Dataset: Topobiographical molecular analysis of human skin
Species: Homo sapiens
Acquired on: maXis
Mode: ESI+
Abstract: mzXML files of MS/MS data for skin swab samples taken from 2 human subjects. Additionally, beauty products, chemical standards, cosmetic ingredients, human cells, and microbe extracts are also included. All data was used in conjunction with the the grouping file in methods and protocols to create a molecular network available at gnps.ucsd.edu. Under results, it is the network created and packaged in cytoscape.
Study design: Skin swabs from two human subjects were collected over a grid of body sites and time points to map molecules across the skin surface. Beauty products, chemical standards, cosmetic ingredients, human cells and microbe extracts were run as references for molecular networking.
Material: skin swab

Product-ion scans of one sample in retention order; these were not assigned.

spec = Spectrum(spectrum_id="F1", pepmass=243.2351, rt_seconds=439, peak_list=[
    (89.053, 222),
    (103.074, 367),
    (109.101, 389),
    (117.090, 1000),
    (135.114, 244),
    (136.119, 222),
    (139.135, 244),
    (145.123, 244),
    (149.134, 233),
    (151.152, 233),
    (160.151, 267),
    (167.145, 244),
    (173.154, 222),
    (205.194, 544),
    (206.183, 222),
    (219.116, 222),
    (238.056, 256),
    (241.207, 256)
])

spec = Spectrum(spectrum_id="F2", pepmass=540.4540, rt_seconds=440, peak_list=[
    (133.086, 114),
    (177.112, 114),
    (221.139, 66),
    (241.251, 37),
    (285.280, 90),
    (327.201, 144),
    (329.305, 79),
    (523.421, 1000),
    (524.424, 249),
    (525.426, 51),
    (540.447, 698)
])

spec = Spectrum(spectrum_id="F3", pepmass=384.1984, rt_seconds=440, peak_list=[
    (105.064, 53),
    (142.077, 51),
    (145.000, 53),
    (188.022, 56),
    (228.082, 63),
    (229.080, 53),
    (251.083, 53),
    (272.071, 169),
    (282.275, 53),
    (290.074, 53),
    (295.027, 53),
    (326.271, 58),
    (344.227, 56),
    (351.358, 53),
    (364.325, 53),
    (366.374, 53),
    (382.353, 60),
    (384.193, 1000)
])

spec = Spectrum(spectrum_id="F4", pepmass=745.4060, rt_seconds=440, peak_list=[
    (119.088, 73),
    (121.038, 85),
    (123.939, 73),
    (126.104, 88),
    (158.114, 76),
    (184.886, 79),
    (271.192, 88),
    (337.110, 104),
    (361.220, 79),
    (384.193, 1000),
    (385.199, 454),
    (386.198, 140),
    (399.241, 79),
    (401.226, 85),
    (402.198, 85),
    (403.216, 143),
    (465.219, 183),
    (743.474, 79)
])

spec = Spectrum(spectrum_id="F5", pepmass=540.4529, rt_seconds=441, peak_list=[
    (117.093, 30),
    (131.068, 40),
    (133.086, 124),
    (161.117, 39),
    (177.115, 118),
    (221.137, 89),
    (254.116, 30),
    (259.184, 30),
    (285.278, 155),
    (327.201, 294),
    (328.197, 34),
    (329.307, 59),
    (435.366, 62),
    (507.404, 35),
    (523.420, 1000),
    (524.424, 253),
    (525.422, 70),
    (540.446, 646)
])

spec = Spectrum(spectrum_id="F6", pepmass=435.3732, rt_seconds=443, peak_list=[
    (89.058, 106),
    (133.086, 735),
    (134.090, 174),
    (151.096, 163),
    (165.125, 110),
    (168.038, 102),
    (177.115, 314),
    (187.147, 133),
    (221.139, 102),
    (239.044, 106),
    (239.148, 701),
    (240.150, 110),
    (241.252, 136),
    (247.176, 136),
    (285.281, 254),
    (329.304, 163),
    (369.910, 91),
    (435.368, 1000)
])

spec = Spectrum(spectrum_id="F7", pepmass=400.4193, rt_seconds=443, peak_list=[
    (119.984, 70),
    (122.104, 61),
    (132.065, 73),
    (137.007, 70),
    (161.085, 80),
    (255.166, 67),
    (264.263, 67),
    (271.254, 76),
    (285.215, 70),
    (297.215, 80),
    (350.363, 64),
    (382.404, 755),
    (383.289, 64),
    (383.408, 188),
    (397.091, 73),
    (398.302, 67),
    (398.368, 92),
    (400.415, 1000)
])

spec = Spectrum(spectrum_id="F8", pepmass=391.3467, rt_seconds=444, peak_list=[
    (97.101, 75),
    (111.112, 125),
    (113.129, 138),
    (127.148, 72),
    (133.085, 595),
    (134.095, 78),
    (142.115, 91),
    (143.072, 88),
    (151.091, 132),
    (155.180, 72),
    (177.112, 329),
    (195.123, 1000),
    (196.125, 163),
    (197.219, 110),
    (279.173, 88),
    (285.185, 88),
    (286.276, 75),
    (389.230, 75)
])

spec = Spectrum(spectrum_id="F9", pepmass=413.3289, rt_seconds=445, peak_list=[
    (119.082, 67),
    (121.117, 67),
    (131.082, 61),
    (215.140, 83),
    (231.143, 64),
    (237.124, 83),
    (273.213, 64),
    (283.244, 64),
    (302.186, 73),
    (329.735, 64),
    (379.238, 61),
    (389.073, 67),
    (395.356, 67),
    (396.307, 61),
    (397.289, 64),
    (411.236, 61),
    (411.356, 86),
    (413.325, 1000)
])

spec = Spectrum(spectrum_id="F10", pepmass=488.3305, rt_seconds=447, peak_list=[
    (128.056, 45),
    (177.023, 43),
    (177.110, 45),
    (181.046, 41),
    (195.122, 230),
    (195.149, 45),
    (232.129, 46),
    (253.103, 52),
    (313.276, 46),
    (373.206, 48),
    (391.342, 1000),
    (392.344, 368),
    (394.350, 54),
    (408.361, 87),
    (409.157, 52),
    (450.183, 45),
    (468.350, 43),
    (485.246, 43)
])

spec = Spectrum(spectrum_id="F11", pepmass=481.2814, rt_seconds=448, peak_list=[
    (99.047, 96),
    (135.080, 81),
    (138.086, 93),
    (156.086, 81),
    (177.116, 108),
    (188.016, 100),
    (205.162, 104),
    (243.153, 93),
    (319.227, 85),
    (338.219, 108),
    (347.248, 81),
    (355.064, 85),
    (416.324, 108),
    (429.337, 85),
    (462.363, 85),
    (463.317, 124),
    (478.319, 96),
    (481.278, 1000)
])

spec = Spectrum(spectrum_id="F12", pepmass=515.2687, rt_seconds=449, peak_list=[
    (102.066, 393),
    (130.078, 410),
    (133.084, 410),
    (142.939, 623),
    (177.087, 361),
    (239.152, 393),
    (257.238, 393),
    (286.217, 377),
    (307.153, 443),
    (347.263, 377),
    (391.181, 508),
    (391.300, 361),
    (435.352, 361),
    (436.402, 541),
    (475.318, 492),
    (481.348, 508),
    (490.856, 410),
    (513.352, 1000)
])

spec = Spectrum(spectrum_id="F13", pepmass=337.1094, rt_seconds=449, peak_list=[
    (106.035, 25),
    (149.020, 24),
    (155.098, 24),
    (161.136, 30),
    (171.054, 27),
    (200.924, 24),
    (206.106, 23),
    (223.202, 21),
    (228.043, 29),
    (231.086, 25),
    (257.248, 22),
    (306.716, 22),
    (319.206, 28),
    (328.220, 25),
    (335.169, 40),
    (335.227, 23),
    (335.256, 23),
    (337.105, 1000)
])

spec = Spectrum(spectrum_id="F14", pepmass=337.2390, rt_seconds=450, peak_list=[
    (130.057, 16),
    (135.114, 16),
    (141.110, 17),
    (141.128, 21),
    (149.024, 48),
    (166.059, 15),
    (167.032, 19),
    (203.191, 21),
    (236.968, 16),
    (237.121, 16),
    (275.254, 21),
    (295.695, 21),
    (296.092, 19),
    (305.165, 19),
    (308.132, 20),
    (335.181, 27),
    (335.248, 40),
    (337.235, 1000)
])

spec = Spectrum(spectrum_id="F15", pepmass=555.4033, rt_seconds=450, peak_list=[
    (121.098, 98),
    (125.061, 91),
    (133.087, 145),
    (177.113, 104),
    (243.160, 94),
    (247.091, 91),
    (270.282, 88),
    (298.166, 94),
    (309.278, 815),
    (310.282, 340),
    (425.949, 94),
    (473.318, 104),
    (546.885, 401),
    (547.394, 205),
    (547.887, 135),
    (549.361, 259),
    (550.364, 118),
    (555.398, 1000)
])

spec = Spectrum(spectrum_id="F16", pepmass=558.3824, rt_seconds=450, peak_list=[
    (166.086, 80),
    (233.076, 89),
    (266.254, 114),
    (309.277, 1000),
    (310.281, 120),
    (333.773, 93),
    (418.241, 86),
    (480.480, 77),
    (538.198, 80),
    (546.890, 123),
    (547.387, 167),
    (548.062, 77),
    (549.367, 139),
    (549.860, 80),
    (555.398, 454),
    (555.899, 596),
    (556.401, 327),
    (558.375, 546)
])

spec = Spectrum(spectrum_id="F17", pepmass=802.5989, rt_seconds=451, peak_list=[
    (167.083, 90),
    (179.074, 90),
    (218.028, 86),
    (258.825, 86),
    (283.264, 1000),
    (284.267, 323),
    (338.117, 94),
    (363.237, 94),
    (453.293, 90),
    (489.338, 94),
    (491.274, 98),
    (496.346, 90),
    (530.270, 90),
    (533.342, 94),
    (635.453, 106),
    (688.678, 90),
    (800.578, 102),
    (802.589, 796)
])

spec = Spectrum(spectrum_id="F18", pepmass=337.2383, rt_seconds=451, peak_list=[
    (139.034, 112),
    (169.130, 116),
    (189.046, 102),
    (250.242, 116),
    (269.100, 107),
    (273.006, 92),
    (274.189, 97),
    (279.232, 107),
    (282.836, 97),
    (294.033, 102),
    (313.206, 97),
    (321.205, 92),
    (335.173, 92),
    (335.255, 262),
    (337.235, 1000)
])

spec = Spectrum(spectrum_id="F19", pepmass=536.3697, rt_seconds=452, peak_list=[
    (269.247, 60),
    (309.278, 262),
    (310.280, 104),
    (452.394, 42),
    (453.394, 33),
    (457.349, 1000),
    (458.352, 304),
    (459.355, 66),
    (516.353, 32),
    (524.873, 107),
    (525.371, 124),
    (527.351, 146),
    (527.513, 31),
    (527.846, 46),
    (528.357, 41),
    (533.387, 118),
    (533.885, 143),
    (534.384, 88)
])

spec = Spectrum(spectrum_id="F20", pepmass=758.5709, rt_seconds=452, peak_list=[
    (133.083, 84),
    (142.936, 80),
    (210.090, 84),
    (211.139, 84),
    (250.079, 80),
    (272.211, 94),
    (283.262, 1000),
    (284.267, 279),
    (298.169, 80),
    (313.213, 98),
    (325.230, 80),
    (365.135, 216),
    (413.186, 84),
    (741.539, 192),
    (747.527, 129),
    (755.536, 174),
    (756.036, 216),
    (758.562, 969)
])

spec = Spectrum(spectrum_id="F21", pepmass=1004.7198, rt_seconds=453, peak_list=[
    (115.049, 51),
    (133.089, 51),
    (167.086, 49),
    (177.111, 70),
    (207.129, 51),
    (271.162, 49),
    (309.280, 752),
    (310.282, 265),
    (333.083, 53),
    (353.215, 68),
    (353.292, 53),
    (553.269, 66),
    (559.286, 158),
    (574.295, 49),
    (703.497, 56),
    (785.130, 49),
    (987.681, 60),
    (1004.710, 1000)
])

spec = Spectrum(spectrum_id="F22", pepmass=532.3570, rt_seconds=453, peak_list=[
    (127.113, 71),
    (133.087, 68),
    (159.078, 68),
    (229.197, 76),
    (239.145, 71),
    (275.144, 91),
    (285.277, 182),
    (309.278, 344),
    (313.272, 91),
    (435.368, 1000),
    (436.371, 600),
    (437.377, 91),
    (452.394, 609),
    (453.400, 162),
    (457.353, 88),
    (465.309, 121),
    (526.883, 71),
    (529.352, 106)
])

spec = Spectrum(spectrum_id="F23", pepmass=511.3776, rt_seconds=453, peak_list=[
    (125.134, 91),
    (135.121, 88),
    (197.163, 95),
    (265.254, 139),
    (309.278, 1000),
    (310.287, 236),
    (371.250, 91),
    (373.206, 91),
    (432.759, 88),
    (435.366, 281),
    (448.345, 105),
    (466.339, 98),
    (502.857, 439),
    (503.359, 155),
    (505.335, 247),
    (506.354, 91),
    (509.342, 155),
    (511.370, 493)
])

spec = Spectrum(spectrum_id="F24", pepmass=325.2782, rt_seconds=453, peak_list=[
    (95.083, 58),
    (109.100, 71),
    (119.085, 69),
    (121.102, 184),
    (123.081, 68),
    (123.118, 86),
    (141.128, 791),
    (142.130, 65),
    (169.158, 318),
    (183.138, 1000),
    (184.142, 115),
    (187.150, 77),
    (251.239, 560),
    (252.242, 77),
    (261.220, 226),
    (279.232, 840),
    (280.235, 310),
    (325.277, 119)
])

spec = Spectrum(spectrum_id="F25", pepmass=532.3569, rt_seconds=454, peak_list=[
    (110.104, 71),
    (133.083, 68),
    (177.111, 85),
    (239.148, 153),
    (268.963, 98),
    (285.282, 122),
    (309.287, 119),
    (312.288, 81),
    (323.279, 71),
    (393.383, 71),
    (435.370, 1000),
    (435.460, 71),
    (436.372, 88),
    (452.397, 295),
    (453.406, 142),
    (485.387, 85),
    (489.412, 75),
    (529.340, 75)
])

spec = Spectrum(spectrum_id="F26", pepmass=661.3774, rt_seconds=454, peak_list=[
    (117.088, 96),
    (121.100, 92),
    (125.097, 85),
    (196.089, 81),
    (196.134, 92),
    (211.054, 92),
    (233.066, 96),
    (239.226, 85),
    (242.181, 85),
    (245.889, 92),
    (337.104, 1000),
    (338.107, 246),
    (339.111, 132),
    (347.253, 129),
    (348.265, 169),
    (412.269, 85),
    (502.389, 88),
    (659.437, 114)
])

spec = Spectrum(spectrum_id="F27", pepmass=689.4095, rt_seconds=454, peak_list=[
    (124.078, 87),
    (210.113, 61),
    (313.298, 67),
    (343.155, 67),
    (347.251, 143),
    (356.309, 82),
    (363.790, 67),
    (364.291, 76),
    (365.136, 1000),
    (366.141, 114),
    (416.247, 70),
    (419.303, 61),
    (557.834, 70),
    (568.862, 90),
    (571.421, 64),
    (686.537, 85),
    (687.490, 117),
    (687.531, 90)
])

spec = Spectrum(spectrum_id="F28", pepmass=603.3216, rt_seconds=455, peak_list=[
    (117.101, 46),
    (142.941, 92),
    (149.018, 42),
    (160.952, 52),
    (211.132, 50),
    (239.085, 46),
    (261.110, 70),
    (268.201, 52),
    (309.288, 44),
    (365.135, 177),
    (415.225, 44),
    (440.357, 58),
    (479.337, 68),
    (483.363, 52),
    (524.458, 48),
    (566.503, 48),
    (600.498, 44),
    (603.314, 1000)
])

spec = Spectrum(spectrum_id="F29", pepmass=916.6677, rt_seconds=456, peak_list=[
    (119.084, 86),
    (185.945, 66),
    (229.917, 70),
    (309.279, 1000),
    (310.281, 305),
    (311.285, 100),
    (321.930, 178),
    (341.942, 74),
    (342.924, 86),
    (451.955, 126),
    (453.950, 124),
    (545.953, 92),
    (565.967, 66),
    (675.986, 86),
    (677.977, 357),
    (678.954, 68),
    (789.994, 272),
    (899.629, 164)
])

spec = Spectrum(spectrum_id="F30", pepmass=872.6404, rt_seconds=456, peak_list=[
    (147.117, 48),
    (177.110, 52),
    (263.239, 26),
    (275.204, 26),
    (309.278, 839),
    (310.281, 209),
    (485.176, 26),
    (513.857, 28),
    (559.288, 35),
    (794.747, 32),
    (840.583, 32),
    (855.606, 191),
    (856.591, 59),
    (856.648, 57),
    (872.632, 1000)
])

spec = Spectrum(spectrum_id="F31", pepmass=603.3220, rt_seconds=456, peak_list=[
    (125.021, 51),
    (142.938, 163),
    (146.099, 53),
    (175.134, 53),
    (195.058, 53),
    (239.089, 53),
    (261.108, 62),
    (270.701, 51),
    (303.248, 53),
    (336.233, 53),
    (347.255, 76),
    (365.133, 186),
    (429.757, 51),
    (460.262, 55),
    (483.366, 124),
    (499.358, 57),
    (500.359, 85),
    (603.316, 1000)
])

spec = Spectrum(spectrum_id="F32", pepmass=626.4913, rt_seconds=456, peak_list=[
    (133.086, 113),
    (163.072, 75),
    (182.128, 78),
    (219.125, 78),
    (234.090, 82),
    (265.172, 75),
    (283.263, 1000),
    (284.263, 229),
    (285.263, 96),
    (289.191, 78),
    (298.743, 96),
    (452.341, 92),
    (545.402, 167),
    (607.373, 82),
    (609.457, 413),
    (610.456, 99),
    (616.452, 78),
    (626.484, 642)
])

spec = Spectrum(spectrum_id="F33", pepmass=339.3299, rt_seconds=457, peak_list=[
    (97.102, 39),
    (109.102, 42),
    (123.114, 47),
    (135.115, 38),
    (139.113, 42),
    (149.131, 71),
    (153.124, 47),
    (163.075, 46),
    (163.146, 43),
    (167.146, 76),
    (177.166, 37),
    (195.175, 35),
    (223.201, 32),
    (233.227, 46),
    (279.233, 38),
    (303.303, 34),
    (321.312, 35),
    (337.104, 1000)
])

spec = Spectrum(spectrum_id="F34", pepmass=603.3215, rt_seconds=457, peak_list=[
    (142.939, 81),
    (151.033, 40),
    (215.160, 25),
    (239.084, 30),
    (243.116, 31),
    (265.103, 32),
    (287.139, 32),
    (365.138, 70),
    (411.306, 45),
    (483.364, 88),
    (484.367, 57),
    (485.367, 24),
    (499.356, 45),
    (501.391, 24),
    (514.322, 23),
    (523.360, 27),
    (523.422, 26),
    (603.314, 1000)
])

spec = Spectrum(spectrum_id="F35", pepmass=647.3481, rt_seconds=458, peak_list=[
    (142.939, 38),
    (265.103, 25),
    (279.231, 19),
    (283.111, 23),
    (309.128, 22),
    (337.099, 19),
    (347.257, 19),
    (379.315, 19),
    (527.391, 151),
    (528.394, 40),
    (529.400, 23),
    (543.386, 19),
    (602.416, 19),
    (607.432, 20),
    (625.439, 26),
    (626.421, 21),
    (645.457, 26),
    (647.342, 1000)
])

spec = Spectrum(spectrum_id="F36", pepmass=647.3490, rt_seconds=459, peak_list=[
    (142.938, 42),
    (195.059, 26),
    (239.086, 27),
    (250.116, 26),
    (265.102, 34),
    (283.111, 26),
    (287.147, 25),
    (309.144, 30),
    (337.103, 33),
    (393.220, 27),
    (527.388, 231),
    (528.395, 54),
    (567.383, 29),
    (568.446, 22),
    (602.416, 31),
    (608.424, 28),
    (625.440, 31),
    (647.340, 1000)
])

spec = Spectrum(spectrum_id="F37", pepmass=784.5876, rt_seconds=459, peak_list=[
    (97.106, 67),
    (111.083, 58),
    (111.120, 38),
    (123.119, 36),
    (147.110, 36),
    (175.155, 38),
    (265.165, 39),
    (309.278, 1000),
    (310.279, 173),
    (310.320, 38),
    (401.266, 51),
    (430.231, 44),
    (437.262, 41),
    (441.350, 49),
    (510.262, 42),
    (579.299, 67),
    (767.556, 188),
    (768.558, 84)
])

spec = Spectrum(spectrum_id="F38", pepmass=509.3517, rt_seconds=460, peak_list=[
    (105.068, 34),
    (163.149, 35),
    (177.090, 30),
    (189.163, 30),
    (197.073, 84),
    (211.240, 31),
    (239.241, 81),
    (276.813, 30),
    (283.172, 62),
    (320.258, 32),
    (455.310, 31),
    (485.325, 31),
    (493.407, 76),
    (494.402, 30),
    (506.355, 31),
    (506.456, 31),
    (507.334, 53),
    (509.344, 1000)
])

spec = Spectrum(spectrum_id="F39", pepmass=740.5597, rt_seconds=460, peak_list=[
    (109.105, 40),
    (127.077, 30),
    (195.063, 30),
    (309.190, 41),
    (309.278, 774),
    (310.281, 219),
    (311.289, 32),
    (312.306, 30),
    (337.104, 35),
    (365.151, 30),
    (441.356, 39),
    (616.454, 41),
    (723.526, 224),
    (724.529, 74),
    (736.396, 30),
    (737.397, 50),
    (738.380, 29),
    (740.550, 1000)
])

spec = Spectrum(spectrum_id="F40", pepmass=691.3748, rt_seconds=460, peak_list=[
    (142.937, 32),
    (208.135, 19),
    (239.082, 25),
    (283.115, 24),
    (287.142, 21),
    (315.187, 23),
    (327.142, 20),
    (396.326, 19),
    (527.386, 19),
    (567.377, 22),
    (571.415, 209),
    (572.418, 95),
    (589.428, 36),
    (590.430, 58),
    (591.432, 30),
    (592.440, 28),
    (689.427, 20),
    (691.367, 1000)
])

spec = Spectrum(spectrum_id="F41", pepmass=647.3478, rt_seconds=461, peak_list=[
    (142.939, 55),
    (195.063, 44),
    (239.094, 69),
    (265.099, 77),
    (283.114, 53),
    (287.147, 55),
    (288.171, 44),
    (309.288, 44),
    (337.104, 199),
    (365.135, 61),
    (366.138, 50),
    (527.398, 227),
    (528.394, 120),
    (567.452, 47),
    (568.456, 44),
    (585.046, 47),
    (625.444, 49),
    (647.341, 1000)
])

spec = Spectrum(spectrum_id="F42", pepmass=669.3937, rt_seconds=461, peak_list=[
    (85.067, 68),
    (151.111, 62),
    (188.101, 77),
    (195.096, 82),
    (335.704, 88),
    (346.755, 68),
    (399.809, 68),
    (467.361, 88),
    (545.412, 62),
    (568.444, 99),
    (569.455, 80),
    (584.905, 62),
    (587.728, 68),
    (589.428, 1000),
    (590.428, 702),
    (591.425, 139),
    (643.452, 62),
    (667.455, 88)
])

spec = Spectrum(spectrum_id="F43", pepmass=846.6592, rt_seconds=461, peak_list=[
    (115.112, 55),
    (173.155, 172),
    (175.134, 65),
    (184.069, 57),
    (213.914, 62),
    (221.172, 52),
    (231.194, 97),
    (233.176, 62),
    (313.202, 52),
    (337.097, 52),
    (410.301, 57),
    (633.120, 60),
    (696.637, 57),
    (715.519, 70),
    (831.603, 70),
    (843.086, 62),
    (843.589, 90),
    (846.651, 1000)
])

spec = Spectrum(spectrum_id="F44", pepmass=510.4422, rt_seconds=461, peak_list=[
    (133.086, 137),
    (177.112, 109),
    (221.140, 32),
    (235.971, 30),
    (255.266, 31),
    (265.163, 40),
    (283.176, 265),
    (299.293, 119),
    (343.318, 84),
    (344.325, 35),
    (345.335, 36),
    (493.408, 1000),
    (494.413, 308),
    (495.355, 35),
    (495.420, 46),
    (508.332, 35),
    (510.437, 333)
])

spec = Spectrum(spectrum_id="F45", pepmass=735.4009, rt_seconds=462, peak_list=[
    (195.065, 35),
    (206.160, 33),
    (243.118, 36),
    (265.107, 39),
    (309.134, 43),
    (365.128, 58),
    (393.289, 50),
    (395.315, 36),
    (463.295, 36),
    (585.446, 32),
    (615.446, 236),
    (616.446, 156),
    (617.444, 37),
    (631.442, 32),
    (633.457, 74),
    (634.456, 73),
    (635.454, 57),
    (735.394, 1000)
])

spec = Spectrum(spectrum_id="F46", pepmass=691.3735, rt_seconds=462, peak_list=[
    (133.084, 56),
    (180.998, 40),
    (209.160, 40),
    (281.243, 40),
    (287.145, 55),
    (309.279, 68),
    (337.107, 62),
    (411.244, 41),
    (571.416, 251),
    (572.416, 135),
    (573.432, 50),
    (589.416, 50),
    (611.421, 53),
    (613.479, 38),
    (635.468, 40),
    (679.512, 41),
    (689.554, 38),
    (691.367, 1000)
])

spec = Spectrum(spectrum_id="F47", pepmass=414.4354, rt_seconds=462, peak_list=[
    (106.074, 83),
    (121.069, 86),
    (155.989, 76),
    (180.191, 83),
    (190.097, 76),
    (193.121, 76),
    (245.151, 76),
    (277.247, 73),
    (279.223, 83),
    (336.200, 90),
    (352.387, 73),
    (357.207, 73),
    (393.307, 83),
    (394.322, 73),
    (394.378, 73),
    (396.416, 588),
    (412.365, 166),
    (414.430, 1000)
])

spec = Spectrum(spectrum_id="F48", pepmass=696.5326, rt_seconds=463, peak_list=[
    (107.085, 90),
    (122.104, 73),
    (177.124, 76),
    (189.177, 73),
    (225.110, 86),
    (243.147, 76),
    (243.212, 76),
    (244.165, 93),
    (309.279, 1000),
    (310.282, 100),
    (311.286, 86),
    (496.280, 90),
    (669.313, 86),
    (679.503, 362),
    (680.508, 193),
    (692.359, 93),
    (693.370, 100),
    (696.523, 884)
])

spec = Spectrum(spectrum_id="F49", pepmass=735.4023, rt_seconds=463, peak_list=[
    (117.093, 38),
    (147.083, 38),
    (177.113, 38),
    (239.090, 152),
    (264.150, 42),
    (283.244, 40),
    (302.210, 38),
    (353.156, 42),
    (370.032, 53),
    (615.445, 216),
    (616.448, 115),
    (632.447, 38),
    (633.462, 57),
    (634.464, 149),
    (635.469, 59),
    (655.503, 40),
    (733.414, 59),
    (735.394, 1000)
])

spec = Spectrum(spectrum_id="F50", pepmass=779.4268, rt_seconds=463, peak_list=[
    (177.116, 54),
    (239.063, 54),
    (255.093, 50),
    (269.065, 61),
    (309.278, 50),
    (343.870, 48),
    (401.294, 50),
    (439.335, 50),
    (501.035, 48),
    (505.263, 50),
    (659.472, 257),
    (660.472, 152),
    (661.455, 67),
    (677.477, 124),
    (678.480, 139),
    (679.494, 174),
    (719.924, 50),
    (779.418, 1000)
])

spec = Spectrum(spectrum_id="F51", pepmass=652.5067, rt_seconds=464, peak_list=[
    (116.083, 73),
    (117.092, 70),
    (135.119, 76),
    (138.082, 85),
    (146.123, 91),
    (201.133, 79),
    (309.278, 1000),
    (310.281, 133),
    (311.281, 130),
    (337.105, 785),
    (338.106, 142),
    (386.892, 70),
    (442.228, 85),
    (635.468, 203),
    (636.475, 106),
    (636.657, 70),
    (649.446, 91),
    (652.497, 633)
])

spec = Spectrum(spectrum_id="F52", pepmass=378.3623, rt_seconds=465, peak_list=[
    (107.074, 108),
    (133.086, 129),
    (151.097, 1000),
    (152.100, 177),
    (169.197, 72),
    (170.198, 78),
    (170.997, 81),
    (201.186, 72),
    (213.164, 78),
    (247.235, 72),
    (250.088, 84),
    (254.094, 81),
    (337.103, 114),
    (337.162, 78),
    (355.184, 93),
    (357.199, 132),
    (361.329, 659),
    (362.330, 258)
])

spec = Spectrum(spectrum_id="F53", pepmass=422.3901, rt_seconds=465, peak_list=[
    (105.070, 291),
    (107.072, 342),
    (134.090, 342),
    (140.091, 304),
    (151.097, 430),
    (155.185, 354),
    (171.137, 519),
    (177.114, 304),
    (195.120, 823),
    (197.124, 317),
    (233.036, 291),
    (243.222, 291),
    (255.077, 317),
    (339.271, 291),
    (340.295, 608),
    (405.353, 1000),
    (406.349, 430),
    (407.324, 317)
])

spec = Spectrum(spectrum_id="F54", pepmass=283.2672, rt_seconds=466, peak_list=[
    (95.086, 205),
    (109.101, 283),
    (121.102, 192),
    (123.117, 308),
    (125.097, 200),
    (135.117, 550),
    (139.112, 347),
    (149.132, 529),
    (153.127, 554),
    (163.149, 535),
    (167.143, 399),
    (177.164, 262),
    (191.179, 417),
    (195.173, 298),
    (209.189, 240),
    (247.242, 1000),
    (248.246, 341),
    (265.251, 581)
])

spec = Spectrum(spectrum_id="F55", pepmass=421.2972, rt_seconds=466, peak_list=[
    (113.974, 73),
    (171.116, 58),
    (171.146, 86),
    (211.147, 63),
    (313.252, 60),
    (339.284, 756),
    (340.291, 118),
    (341.298, 103),
    (365.321, 60),
    (368.324, 68),
    (381.203, 76),
    (383.330, 194),
    (384.336, 83),
    (405.356, 98),
    (406.329, 68),
    (419.242, 76),
    (419.307, 73),
    (421.292, 1000)
])

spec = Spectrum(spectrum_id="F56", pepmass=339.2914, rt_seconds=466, peak_list=[
    (105.034, 75),
    (163.076, 52),
    (195.070, 44),
    (270.090, 33),
    (321.209, 73),
    (323.150, 31),
    (337.105, 1000),
    (339.289, 325)
])

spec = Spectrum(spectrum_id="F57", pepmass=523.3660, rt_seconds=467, peak_list=[
    (127.072, 35),
    (133.086, 38),
    (133.104, 41),
    (177.114, 35),
    (209.146, 35),
    (212.927, 38),
    (245.137, 38),
    (255.227, 37),
    (309.278, 299),
    (310.282, 102),
    (311.281, 41),
    (386.712, 37),
    (441.225, 49),
    (479.400, 45),
    (480.364, 37),
    (503.390, 46),
    (521.345, 299),
    (523.360, 1000)
])

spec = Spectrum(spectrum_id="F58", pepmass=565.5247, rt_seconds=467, peak_list=[
    (112.087, 91),
    (135.115, 91),
    (150.132, 87),
    (163.149, 84),
    (185.157, 101),
    (247.238, 121),
    (248.241, 124),
    (249.252, 97),
    (265.253, 1000),
    (266.255, 185),
    (275.155, 111),
    (281.093, 87),
    (283.263, 604),
    (284.267, 134),
    (309.280, 208),
    (310.278, 138),
    (529.490, 235),
    (547.517, 151)
])

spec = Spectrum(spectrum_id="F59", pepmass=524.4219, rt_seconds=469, peak_list=[
    (107.968, 202),
    (137.138, 210),
    (149.130, 210),
    (173.136, 185),
    (197.224, 185),
    (245.142, 193),
    (247.126, 210),
    (283.177, 227),
    (327.194, 219),
    (366.282, 219),
    (369.161, 185),
    (479.395, 403),
    (486.399, 210),
    (507.410, 319),
    (521.344, 563),
    (522.351, 571),
    (522.606, 193),
    (524.420, 1000)
])

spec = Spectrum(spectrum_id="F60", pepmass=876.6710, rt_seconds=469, peak_list=[
    (89.061, 14),
    (131.070, 14),
    (133.084, 40),
    (141.169, 17),
    (237.115, 15),
    (265.160, 22),
    (309.183, 27),
    (313.306, 19),
    (397.258, 14),
    (399.293, 14),
    (436.381, 17),
    (467.349, 21),
    (654.153, 14),
    (809.025, 14),
    (855.248, 14),
    (859.631, 98),
    (860.640, 48),
    (876.660, 1000)
])

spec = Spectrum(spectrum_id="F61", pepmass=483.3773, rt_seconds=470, peak_list=[
    (107.085, 72),
    (109.095, 55),
    (149.077, 64),
    (153.092, 55),
    (190.111, 62),
    (208.881, 55),
    (227.128, 112),
    (239.150, 138),
    (245.073, 57),
    (261.146, 55),
    (335.169, 55),
    (339.291, 91),
    (389.387, 55),
    (435.374, 69),
    (436.377, 74),
    (445.368, 76),
    (481.362, 169),
    (483.370, 1000)
])

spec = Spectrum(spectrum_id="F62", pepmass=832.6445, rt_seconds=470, peak_list=[
    (117.095, 11),
    (133.087, 15),
    (173.157, 13),
    (177.111, 18),
    (221.140, 12),
    (265.165, 14),
    (291.225, 8),
    (309.185, 9),
    (313.311, 13),
    (337.102, 9),
    (357.330, 10),
    (507.424, 10),
    (523.358, 19),
    (592.353, 9),
    (815.609, 71),
    (816.612, 32),
    (817.620, 13),
    (832.635, 1000)
])

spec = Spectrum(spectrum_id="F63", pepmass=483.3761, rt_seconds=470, peak_list=[
    (101.098, 32),
    (123.024, 30),
    (125.093, 53),
    (133.085, 30),
    (143.110, 32),
    (157.111, 30),
    (171.103, 81),
    (189.113, 42),
    (190.118, 32),
    (227.128, 44),
    (239.141, 38),
    (239.236, 33),
    (435.372, 89),
    (437.370, 43),
    (445.367, 37),
    (480.391, 96),
    (481.366, 213),
    (483.371, 1000)
])

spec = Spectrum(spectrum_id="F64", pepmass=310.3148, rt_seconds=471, peak_list=[
    (95.085, 75),
    (97.065, 95),
    (111.118, 121),
    (137.132, 79),
    (145.072, 79),
    (167.181, 72),
    (169.122, 92),
    (179.098, 95),
    (195.171, 102),
    (206.158, 82),
    (223.166, 79),
    (227.215, 79),
    (235.237, 184),
    (270.173, 85),
    (271.264, 1000),
    (272.263, 134),
    (289.277, 79),
    (293.285, 118)
])

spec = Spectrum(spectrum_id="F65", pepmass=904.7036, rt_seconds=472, peak_list=[
    (115.110, 57),
    (173.153, 87),
    (174.157, 60),
    (175.145, 85),
    (191.167, 65),
    (195.060, 57),
    (231.196, 114),
    (232.196, 57),
    (233.185, 72),
    (236.145, 60),
    (307.253, 95),
    (495.366, 70),
    (499.407, 60),
    (529.437, 85),
    (593.434, 57),
    (711.747, 57),
    (901.600, 107),
    (904.692, 1000)
])

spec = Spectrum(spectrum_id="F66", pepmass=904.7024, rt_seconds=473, peak_list=[
    (115.110, 45),
    (133.099, 45),
    (135.116, 47),
    (173.152, 45),
    (231.198, 157),
    (233.176, 45),
    (243.035, 47),
    (289.225, 48),
    (405.322, 48),
    (449.326, 68),
    (466.334, 47),
    (611.943, 47),
    (671.449, 43),
    (771.352, 52),
    (887.648, 60),
    (888.662, 87),
    (901.709, 45),
    (904.691, 1000)
])

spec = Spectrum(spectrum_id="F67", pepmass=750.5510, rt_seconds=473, peak_list=[
    (131.086, 23),
    (241.195, 27),
    (243.190, 30),
    (270.724, 26),
    (272.198, 31),
    (298.742, 25),
    (372.238, 31),
    (409.299, 26),
    (421.345, 25),
    (433.251, 23),
    (445.268, 23),
    (553.320, 24),
    (729.573, 24),
    (730.558, 37),
    (746.589, 150),
    (747.588, 46),
    (748.583, 28),
    (750.541, 1000)
])

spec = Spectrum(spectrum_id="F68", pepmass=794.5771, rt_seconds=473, peak_list=[
    (181.022, 149),
    (223.142, 162),
    (224.165, 156),
    (262.121, 162),
    (272.152, 149),
    (297.195, 149),
    (317.212, 136),
    (321.232, 143),
    (331.184, 156),
    (365.130, 195),
    (415.326, 175),
    (440.369, 156),
    (452.379, 143),
    (457.208, 136),
    (469.323, 143),
    (507.800, 149),
    (792.581, 208),
    (794.570, 1000)
])

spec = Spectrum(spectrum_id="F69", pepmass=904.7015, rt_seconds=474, peak_list=[
    (110.071, 55),
    (115.114, 99),
    (125.105, 36),
    (173.154, 118),
    (199.079, 39),
    (214.126, 43),
    (231.193, 187),
    (313.301, 37),
    (322.175, 39),
    (338.110, 43),
    (405.316, 55),
    (885.632, 43),
    (887.673, 73),
    (888.671, 60),
    (890.585, 41),
    (900.593, 37),
    (902.673, 41),
    (904.689, 1000)
])

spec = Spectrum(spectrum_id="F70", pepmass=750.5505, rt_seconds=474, peak_list=[
    (137.128, 250),
    (251.193, 284),
    (261.166, 261),
    (268.123, 273),
    (298.748, 295),
    (301.225, 352),
    (321.251, 295),
    (337.109, 443),
    (357.274, 284),
    (365.136, 511),
    (385.809, 261),
    (407.310, 409),
    (493.391, 250),
    (495.363, 250),
    (716.141, 284),
    (730.557, 295),
    (746.592, 1000),
    (747.596, 534)
])

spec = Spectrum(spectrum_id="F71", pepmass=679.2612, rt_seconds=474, peak_list=[
    (125.132, 54),
    (162.912, 46),
    (177.113, 46),
    (221.140, 71),
    (288.059, 56),
    (291.218, 50),
    (337.104, 341),
    (338.105, 194),
    (339.723, 48),
    (351.879, 46),
    (357.333, 54),
    (365.136, 1000),
    (366.140, 335),
    (367.137, 103),
    (379.915, 52),
    (391.237, 50),
    (459.279, 81),
    (654.443, 46)
])

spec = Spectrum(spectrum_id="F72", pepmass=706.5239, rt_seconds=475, peak_list=[
    (147.078, 18),
    (214.135, 19),
    (215.131, 23),
    (239.170, 21),
    (250.110, 19),
    (273.140, 18),
    (284.272, 19),
    (315.317, 18),
    (321.248, 21),
    (365.135, 229),
    (366.140, 49),
    (377.250, 19),
    (685.530, 81),
    (686.532, 46),
    (701.499, 19),
    (702.562, 84),
    (703.571, 54),
    (706.515, 1000)
])

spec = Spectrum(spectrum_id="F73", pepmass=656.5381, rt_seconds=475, peak_list=[
    (109.113, 17),
    (133.085, 53),
    (205.141, 24),
    (221.139, 49),
    (265.168, 25),
    (309.191, 21),
    (310.199, 16),
    (338.124, 27),
    (357.337, 28),
    (365.134, 16),
    (415.250, 35),
    (416.250, 25),
    (639.505, 242),
    (640.509, 103),
    (641.509, 52),
    (653.531, 17),
    (654.447, 20),
    (656.532, 1000)
])

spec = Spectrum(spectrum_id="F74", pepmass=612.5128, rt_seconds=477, peak_list=[
    (133.086, 61),
    (177.113, 54),
    (221.138, 33),
    (265.165, 25),
    (309.189, 21),
    (313.311, 68),
    (357.335, 51),
    (358.340, 21),
    (371.229, 90),
    (372.232, 18),
    (595.477, 497),
    (596.480, 171),
    (597.483, 37),
    (612.504, 1000)
])
